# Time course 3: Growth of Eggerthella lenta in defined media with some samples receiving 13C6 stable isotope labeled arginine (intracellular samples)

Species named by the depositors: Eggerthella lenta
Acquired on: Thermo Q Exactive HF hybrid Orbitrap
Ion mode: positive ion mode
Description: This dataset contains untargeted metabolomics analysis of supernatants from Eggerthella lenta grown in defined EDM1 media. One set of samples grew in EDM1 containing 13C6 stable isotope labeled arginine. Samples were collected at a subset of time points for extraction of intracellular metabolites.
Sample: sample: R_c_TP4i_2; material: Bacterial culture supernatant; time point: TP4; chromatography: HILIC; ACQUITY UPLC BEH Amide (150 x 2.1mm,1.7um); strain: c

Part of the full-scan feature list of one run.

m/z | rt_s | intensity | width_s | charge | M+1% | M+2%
562.8455 | 339 | 4.3e4 | 3 | - | - | -
74.1085 | 339 | 4.0e4 | 5 | - | - | -
127.1231 | 340 | 1.5e5 | 4 | - | - | -
130.5157 | 340 | 9.5e4 | 3 | - | - | -
214.0573 | 340 | 9.3e4 | 7 | - | - | -
256.1005 | 340 | 7.8e4 | 5 | - | - | -
68.0497 | 340 | 4.3e4 | 7 | - | - | -
214.0705 | 341 | 3.8e5 | 4 | - | - | -
146.0813 | 341 | 1.2e5 | 179 | - | - | -
434.7807 | 341 | 1.1e5 | 4 | - | - | -
196.1531 | 341 | 8.5e4 | 3 | - | - | -
196.1206 | 341 | 7.4e4 | 6 | - | - | -
213.8689 | 341 | 4.8e4 | 4 | - | - | -
141.1024 | 341 | 4.2e4 | 42 | - | - | -
134.1177 | 343 | 5.9e5 | 31 | - | - | -
101.0711 | 343 | 4.1e4 | 39 | - | - | -
151.0965 | 343 | 3.9e4 | 58 | - | - | -
214.1296 | 343 | 6.1e4 | 13 | - | - | -
214.0534 | 343 | 5.3e4 | 8 | - | - | -
99.0138 | 343 | 3.9e4 | 7 | - | - | -
60.0559 | 345 | 2.8e5 | 15 | - | - | -
217.1294 | 345 | 2.4e5 | 4 | - | - | -
214.1259 | 345 | 1.1e5 | 5 | - | - | -
196.1560 | 345 | 1.0e5 | 22 | - | - | -
146.0272 | 345 | 5.9e4 | 18 | - | - | -
241.2040 | 345 | 4.5e5 | 5 | 2 | 28 | -
145.1086 | 345 | 1.6e5 | 5 | - | - | -
90.0915 | 345 | 8.6e4 | 6 | - | - | -
200.0746 | 345 | 5.9e4 | 22 | - | - | -
392.7927 | 345 | 5.0e4 | 6 | - | - | -
135.1211 | 345 | 4.0e4 | 13 | - | - | -
74.0601 | 346 | 3.5e5 | 2 | - | - | -
214.1206 | 346 | 9.1e4 | 3 | - | - | -
294.1735 | 346 | 5.4e4 | 32 | - | - | -
126.0551 | 346 | 3.8e4 | 8 | - | - | -
61.0399 | 347 | 2.5e5 | 3 | - | - | -
562.3437 | 347 | 7.9e4 | 14 | - | - | -
214.1495 | 348 | 2.6e5 | 7 | - | - | -
215.1051 | 348 | 1.2e5 | 14 | - | - | -
182.9949 | 348 | 6.4e4 | 6 | - | - | -
